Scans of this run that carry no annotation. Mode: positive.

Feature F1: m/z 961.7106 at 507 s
291.232(100.00);
289.216(59.23);
165.127(24.23);
292.235(12.72);
191.143(9.77);
235.169(9.37);
290.219(7.97);
347.258(7.66);
261.221(6.79);
345.242(4.89);
109.065(4.65);
99.081(4.07)

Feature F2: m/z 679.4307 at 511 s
511.243(100.00);
455.181(48.97);
512.247(23.18);
456.184(10.25);
399.118(10.15);
115.087(7.00);
495.267(3.15)

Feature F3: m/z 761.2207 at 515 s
184.073(100.00);
299.062(12.90);
167.056(11.81);
91.058(9.85);
301.059(9.43);
300.062(7.59);
361.026(6.59);
359.028(6.09);
239.095(6.07);
86.097(5.09);
73.048(4.38);
225.043(4.32);
360.028(3.77)

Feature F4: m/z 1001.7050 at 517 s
91.058(100.00);
361.026(45.61);
357.068(41.46);
299.061(33.15);
359.029(32.91);
301.059(31.52);
360.029(31.10);
285.010(30.52);
675.459(30.40);
355.070(29.96);
693.469(29.79);
167.055(29.59);
287.008(25.76);
356.071(24.68);
300.062(24.62);
362.027(23.52);
1001.706(22.16);
291.232(22.12);
329.209(22.11);
983.694(21.92);
286.010(19.79);
358.068(18.97);
347.220(14.97);
93.055(14.23);
303.021(13.21);
677.475(13.16);
223.063(12.61);
363.024(12.26)

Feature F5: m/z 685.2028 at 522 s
359.028(100.00);
91.058(84.91);
239.095(46.09);
167.056(44.07);
225.043(33.13);
360.029(30.49);
285.010(20.70);
299.062(20.47);
355.070(18.98);
361.026(14.43);
118.050(9.78);
240.096(9.74);
418.995(8.80);
73.048(8.39);
402.317(8.34);
356.071(7.90);
114.074(6.00);
401.314(5.81);
342.996(5.72);
300.062(5.59);
341.016(5.31);
223.063(5.26);
303.020(5.07);
221.084(4.80);
226.043(4.57);
149.045(4.53);
168.056(4.44);
227.022(4.05)

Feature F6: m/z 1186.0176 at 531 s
617.511(100.00);
591.496(49.17);
618.515(30.27);
592.500(11.82);
299.061(5.96);
239.095(4.93);
146.982(4.76);
313.274(4.21);
91.058(4.06);
359.029(3.93);
167.056(3.77);
774.538(3.31)

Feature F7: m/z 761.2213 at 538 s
184.073(100.00);
299.062(15.19);
167.056(14.58);
91.058(14.26);
301.059(9.27);
300.062(7.95);
239.095(7.41);
361.026(7.34);
359.028(6.30);
86.097(5.69);
360.029(4.68);
185.077(4.43);
225.043(4.15)

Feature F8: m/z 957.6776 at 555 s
291.232(100.00);
649.443(74.51);
957.678(57.47);
263.201(54.74);
677.474(39.06);
347.258(36.47);
650.447(21.62);
331.224(18.51);
292.235(15.45);
319.227(15.19);
678.479(12.30);
329.248(10.54);
165.128(9.64);
235.169(8.09);
303.193(7.63);
137.096(7.46);
264.204(6.98);
68.061(6.87);
264.268(6.44);
348.261(6.24);
627.459(5.57);
301.216(4.69)

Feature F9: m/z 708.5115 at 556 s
495.266(100.00);
551.329(50.63);
366.300(35.67);
496.269(23.50);
439.204(15.38);
116.069(14.05);
552.332(12.43);
607.392(10.18);
367.303(7.67);
95.085(7.52);
55.029(7.10);
109.100(6.31);
409.331(6.28);
425.375(6.08);
81.069(5.74);
98.108(4.70);
70.065(4.47);
121.101(4.46);
71.049(4.45);
83.085(4.23);
184.074(4.16);
97.100(4.14);
135.117(4.14);
123.115(4.06);
472.363(3.64);
608.394(3.18);
440.209(3.12);
57.070(3.10)

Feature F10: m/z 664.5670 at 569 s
495.266(100.00);
439.203(43.31);
496.269(40.31);
440.206(13.00);
551.328(12.24);
383.140(8.80);
552.332(5.80);
497.273(4.84);
55.030(4.82);
57.071(3.89);
191.107(3.19)

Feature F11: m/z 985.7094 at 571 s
291.232(100.00);
677.475(82.08);
985.710(39.79);
347.258(36.18);
678.478(26.68);
331.224(17.49);
292.235(13.89);
165.128(11.29);
329.247(10.50);
235.169(6.34);
348.261(5.68);
655.492(5.22);
91.058(4.32);
167.056(3.95);
239.094(3.28);
301.059(3.17);
361.027(3.06);
299.062(3.01)

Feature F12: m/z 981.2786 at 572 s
291.232(100.00);
292.235(17.46);
165.128(10.60);
347.258(10.31);
235.169(8.54);
299.062(5.27);
239.095(4.08);
167.056(3.64);
359.028(3.63);
329.247(3.33)

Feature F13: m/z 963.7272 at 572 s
291.232(100.00);
165.127(15.71);
292.235(12.61);
235.169(10.61);
347.258(8.54);
109.065(4.19)

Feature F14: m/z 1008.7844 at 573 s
291.232(100.00);
292.235(12.04);
347.258(10.34);
165.127(9.67);
235.169(7.48);
329.247(3.45)

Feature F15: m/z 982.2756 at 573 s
291.232(100.00);
292.235(35.45);
165.127(13.53);
347.258(10.39);
235.169(9.55);
348.261(4.20);
109.065(3.75);
329.247(3.07)

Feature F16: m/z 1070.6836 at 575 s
677.475(100.00);
985.710(82.57);
291.232(55.71);
986.713(46.56);
678.478(33.40);
347.258(26.68);
331.224(17.07);
107.967(7.53);
655.493(7.14);
329.247(6.93);
292.235(6.34);
106.087(5.67);
165.128(4.71);
348.262(4.20);
91.058(4.07);
299.062(3.45);
167.056(3.43);
359.028(3.08);
239.095(3.05)

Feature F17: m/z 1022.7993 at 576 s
291.232(100.00);
299.062(27.83);
91.058(27.42);
167.056(21.59);
239.095(20.59);
359.028(18.82);
355.070(14.09);
292.235(12.48);
347.258(12.29);
285.009(11.99);
225.043(11.44);
300.062(10.19);
165.128(9.75);
360.029(6.89);
235.169(6.65);
356.070(6.48);
73.047(5.22);
344.977(5.02);
240.096(5.00);
329.247(4.32);
286.010(4.22);
301.059(3.87);
361.026(3.42);
357.068(3.25)

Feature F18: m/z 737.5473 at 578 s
74.097(100.00);
500.395(39.87);
236.149(36.51);
68.056(16.44);
474.379(15.49);
485.290(13.01);
81.953(11.03);
482.383(10.97);
472.363(9.98);
456.369(9.67);
144.102(7.13);
98.107(6.72);
82.065(4.95);
81.948(4.93)

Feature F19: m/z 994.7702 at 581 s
291.232(100.00);
305.247(49.90);
165.128(12.41);
292.235(12.30);
347.258(9.17);
235.169(7.43);
306.250(5.79);
239.095(5.39);
299.062(4.31);
361.274(4.29);
167.056(4.23);
225.043(3.99);
91.058(3.27);
329.247(3.27)

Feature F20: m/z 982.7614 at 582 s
291.232(100.00);
292.235(56.25);
165.127(13.87);
347.258(9.64);
235.169(9.42);
299.061(9.06);
91.058(7.90);
167.055(7.68);
239.095(7.44);
348.261(7.07);
293.238(6.52);
359.028(6.39);
109.065(4.15);
236.172(4.09);
225.043(4.07);
166.131(3.88);
300.062(3.81);
360.028(3.75);
329.247(3.06)

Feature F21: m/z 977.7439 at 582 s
291.232(100.00);
305.247(76.81);
165.128(16.87);
292.235(12.13);
235.169(11.47);
306.251(10.37);
347.258(6.58);
179.143(6.45);
249.185(6.34);
361.273(5.98);
109.065(5.16);
99.081(3.41);
81.070(3.24)

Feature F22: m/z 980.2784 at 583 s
291.232(100.00);
292.235(12.78);
165.128(11.53);
347.258(10.35);
299.062(9.23);
235.169(8.24);
359.028(7.73);
239.095(7.07);
167.055(5.88);
91.058(5.00);
225.043(3.84);
329.247(3.28);
109.065(3.11)

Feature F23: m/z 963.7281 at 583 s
291.232(100.00);
165.127(15.39);
292.235(13.13);
235.169(10.85);
347.258(8.74);
109.065(4.48)

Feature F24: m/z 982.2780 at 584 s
291.232(100.00);
292.235(36.82);
299.062(26.81);
91.058(22.95);
167.056(22.77);
239.095(21.72);
359.028(19.47);
165.127(12.74);
225.043(12.68);
300.062(10.42);
347.258(10.22);
360.029(9.60);
235.169(9.59);
355.070(6.63);
240.096(6.31);
285.009(6.23);
361.026(5.86);
301.059(5.44);
348.261(4.38);
344.975(4.31);
293.238(3.76);
168.056(3.74);
356.070(3.61);
109.065(3.50);
73.047(3.26);
149.045(3.25);
329.247(3.18);
241.092(3.14)

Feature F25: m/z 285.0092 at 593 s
285.009(100.00);
268.978(98.93);
149.019(33.01);
269.978(21.70);
270.957(8.52);
266.999(5.79);
80.947(5.27)

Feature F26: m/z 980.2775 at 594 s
291.232(100.00);
299.062(47.61);
359.028(38.84);
239.095(34.77);
167.056(30.86);
91.058(29.00);
225.043(20.13);
355.070(13.70);
292.235(11.08);
347.258(10.46);
165.128(10.17);
285.010(9.59);
300.062(7.89);
344.976(7.81);
235.169(7.54);
360.029(7.41);
415.037(5.08);
240.096(4.38);
184.074(3.94);
149.045(3.93);
329.248(3.89);
303.020(3.87);
221.084(3.83);
114.074(3.31);
418.996(3.11);
105.070(3.02)

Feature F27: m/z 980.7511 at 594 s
291.232(100.00);
299.062(43.65);
359.028(34.23);
239.095(33.76);
167.056(30.00);
91.058(27.37);
225.043(18.36);
292.235(12.16);
355.070(11.35);
347.258(10.86);
165.127(10.45);
285.009(9.00);
360.028(8.27);
235.169(8.23);
300.062(7.72);
344.976(6.83);
415.036(5.22);
240.096(4.47);
303.020(3.92);
149.045(3.80);
221.084(3.64);
114.074(3.60);
73.047(3.28);
418.995(3.27)

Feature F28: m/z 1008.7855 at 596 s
291.232(100.00);
319.263(49.41);
165.127(13.10);
292.235(11.54);
347.258(10.36);
235.169(7.82);
320.266(5.92);
109.065(4.35);
263.201(4.02);
375.289(3.93);
99.081(3.15)

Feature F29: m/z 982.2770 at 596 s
291.232(100.00);
299.062(59.03);
91.058(50.00);
167.056(47.56);
239.095(45.73);
359.028(42.33);
292.235(32.89);
225.043(27.49);
300.062(23.34);
360.029(22.95);
355.070(13.96);
361.026(12.96);
165.128(12.83);
240.096(12.81);
301.059(10.85);
285.010(10.75);
235.169(10.16);
344.976(9.69);
347.258(8.95);
69.034(8.64);
155.070(8.47);
356.071(7.61);
226.043(6.69);
168.056(6.38);
241.091(5.66);
149.045(5.51);
415.037(5.26);
73.047(5.21)

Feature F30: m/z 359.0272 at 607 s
359.028(100.00);
91.058(65.58);
342.997(18.38);
73.047(6.37);
344.976(5.61);
114.073(5.42);
343.998(4.68);
324.986(4.63);
341.016(4.56);
149.019(3.12);
92.057(2.96);
80.948(2.71);
93.055(2.60);
93.037(2.44);
288.006(2.28);
90.977(2.19);
105.073(1.98)

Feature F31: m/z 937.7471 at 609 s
291.231(100.00);
165.127(15.65);
292.235(13.39);
347.258(11.16);
235.169(10.91);
95.086(5.55);
81.070(4.97);
109.065(4.01);
121.101(3.81);
109.101(3.79);
329.247(3.51);
83.086(3.45);
99.081(3.09)

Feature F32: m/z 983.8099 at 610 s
291.232(100.00);
292.235(25.71);
347.257(12.98);
91.058(11.55);
299.062(10.88);
165.127(10.82);
167.055(9.95);
239.095(9.40);
155.070(7.19);
359.028(7.18);
235.169(6.82);
69.034(6.32);
184.073(5.40);
301.059(5.40);
225.043(5.22);
300.062(4.95);
95.086(4.85);
360.029(4.80);
361.025(4.79);
329.247(4.43);
348.261(3.96);
81.070(3.80);
240.095(3.77);
121.101(3.54);
293.239(3.50);
109.101(3.48)

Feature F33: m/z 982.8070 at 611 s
291.232(100.00);
292.235(26.15);
299.061(15.78);
184.073(15.22);
239.095(13.66);
91.058(13.50);
167.055(13.43);
347.258(13.16);
359.028(12.10);
165.127(11.47);
235.169(7.71);
225.042(7.68);
300.062(7.14);
360.028(6.20);
155.070(5.99);
69.034(4.91);
301.059(4.77);
361.026(4.72);
329.247(4.66);
95.086(4.57);
240.096(4.47);
355.069(3.70);
81.070(3.69);
285.010(3.45);
348.261(3.38)

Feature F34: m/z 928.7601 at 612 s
291.232(100.00);
292.235(13.31);
347.258(12.46);
184.073(12.27);
165.127(9.21);
235.169(7.08);
95.086(3.79);
329.247(3.49);
71.086(3.13)

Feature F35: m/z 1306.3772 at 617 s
237.079(100.00);
239.095(79.54);
299.061(76.37);
359.028(56.84);
167.055(50.34);
149.019(39.70);
225.043(39.23);
355.069(35.86);
360.029(27.15);
96.922(23.32);
139.915(20.69);
300.062(20.51);
285.009(19.74);
107.967(19.20);
123.941(17.44);
240.095(10.89);
112.896(10.03);
361.026(9.44);
238.081(7.99);
301.059(7.88);
344.977(7.87);
114.893(7.09);
303.020(6.66);
98.920(6.30);
356.068(6.30);
173.132(5.91);
90.977(5.62);
357.068(5.17)

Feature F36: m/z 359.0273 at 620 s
359.028(100.00);
91.058(64.45);
342.997(17.00);
114.074(6.59);
73.047(5.84);
344.976(5.76);
341.016(5.33);
324.986(5.04);
343.998(4.95);
92.056(3.24);
93.055(2.65);
149.018(2.57);
105.073(2.55);
93.037(2.12);
80.948(2.04);
288.007(2.02)

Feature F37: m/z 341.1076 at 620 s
91.058(100.00);
114.074(10.61);
73.047(9.03);
324.986(5.49);
105.073(3.89);
133.104(3.48);
92.057(3.45);
93.037(3.41)

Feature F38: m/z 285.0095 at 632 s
285.009(100.00);
268.978(98.68);
149.019(63.13);
269.978(22.39);
80.949(10.91);
270.957(7.92);
266.998(5.31);
82.945(3.81);
116.966(3.48);
62.982(2.98)

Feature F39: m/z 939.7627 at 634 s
291.232(100.00);
165.127(14.27);
292.235(12.66);
235.169(10.34);
347.258(10.21);
95.086(4.41);
109.065(3.64);
71.086(3.50);
81.070(3.32);
329.247(3.03)

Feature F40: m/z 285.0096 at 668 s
268.978(100.00);
285.009(95.85);
149.019(92.33);
269.978(23.54);
80.949(16.14);
270.957(8.61);
266.998(6.38);
116.967(4.97);
82.946(4.19);
148.968(3.90);
159.013(3.90);
90.977(3.84);
62.983(3.64);
104.993(3.03);
150.022(3.00)

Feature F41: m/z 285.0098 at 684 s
268.978(100.00);
285.009(97.56);
149.019(87.65);
269.978(23.60);
80.948(14.71);
270.958(9.56);
266.999(6.00);
116.966(4.79);
82.945(4.23);
148.967(3.76);
150.022(3.42);
62.983(3.35);
159.013(3.05)

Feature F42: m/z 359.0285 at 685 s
359.028(100.00);
91.058(66.55);
342.997(17.35);
149.019(7.86);
114.074(6.64);
80.948(6.29);
344.976(5.77);
73.047(4.94);
343.997(4.61);
324.986(4.39);
341.016(3.95);
92.057(3.84);
90.977(3.77);
93.055(3.75);
105.074(3.09);
288.007(2.85);
93.037(2.84);
107.967(2.74);
297.298(2.41);
133.105(2.32);
164.920(2.21);
82.946(2.19);
98.105(2.07)

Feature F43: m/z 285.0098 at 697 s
149.019(100.00);
268.978(80.96);
285.009(80.96);
269.978(18.71);
80.949(15.04);
270.957(6.85);
116.967(6.80);
266.998(5.14);
148.967(5.08);
82.946(4.80);
150.022(3.99);
62.982(3.92);
96.922(3.17);
241.091(3.08)

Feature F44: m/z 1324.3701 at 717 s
359.028(100.00);
299.062(87.74);
355.070(72.51);
285.010(66.80);
305.245(44.70);
167.056(42.58);
360.029(30.81);
225.043(29.32);
303.020(28.54);
673.589(26.46);
356.071(25.93);
300.062(22.63);
239.095(20.67);
361.026(17.75);
223.064(16.70);
286.010(14.86);
268.978(14.51);
357.069(13.55);
301.059(13.26);
373.080(12.04);
287.008(9.39);
369.352(7.90);
674.592(7.89);
344.974(7.78);
342.997(7.56);
304.021(6.30);
149.045(5.88);
226.044(5.60)

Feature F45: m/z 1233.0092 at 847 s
299.061(100.00);
359.028(91.60);
355.069(69.34);
285.009(64.01);
91.058(54.88);
167.055(41.99);
225.043(40.58);
303.020(26.93);
239.095(22.84);
223.063(22.68);
360.028(18.82);
300.062(16.80);
356.070(15.25);
268.978(13.84);
373.080(12.66);
286.010(9.70);
344.975(7.63);
342.996(7.57);
361.026(7.36);
114.074(6.20);
227.022(5.90);
301.059(5.47);
357.069(5.32);
226.043(4.65);
429.088(4.13);
283.029(4.05);
304.020(4.04);
281.050(3.84)

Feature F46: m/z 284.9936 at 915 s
149.019(100.00);
268.979(16.35);
80.949(10.69);
150.022(4.90);
116.967(4.67);
82.945(4.21);
104.993(3.85);
269.979(3.31);
62.983(3.25)

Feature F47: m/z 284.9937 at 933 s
149.019(100.00);
268.978(15.92);
80.949(10.92);
82.946(4.59);
62.983(4.35);
116.966(3.93);
150.022(3.74);
269.979(3.40)

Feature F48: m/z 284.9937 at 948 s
149.019(100.00);
80.949(11.35);
268.978(7.89);
82.946(5.16);
116.967(4.61);
62.983(3.84);
150.022(3.74);
104.993(3.20)

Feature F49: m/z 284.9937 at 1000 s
149.019(100.00);
80.948(10.91);
82.946(5.15);
116.967(4.70);
150.022(3.99);
62.983(3.56);
268.979(3.33);
104.993(3.28)

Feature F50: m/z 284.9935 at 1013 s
149.019(100.00);
80.949(11.52);
116.967(4.89);
82.946(4.83);
62.983(4.32);
104.993(4.04);
159.013(3.41);
150.023(3.15)

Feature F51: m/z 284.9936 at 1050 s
149.019(100.00);
80.949(11.06);
116.967(4.64);
150.022(4.26);
82.945(4.13);
62.983(3.85);
159.013(3.51)

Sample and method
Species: Mus musculus
MS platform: Q Exactive Plus
Dose: 0
Strain: Neuro-2a
Treatment: untreated control
Material: cells
Study: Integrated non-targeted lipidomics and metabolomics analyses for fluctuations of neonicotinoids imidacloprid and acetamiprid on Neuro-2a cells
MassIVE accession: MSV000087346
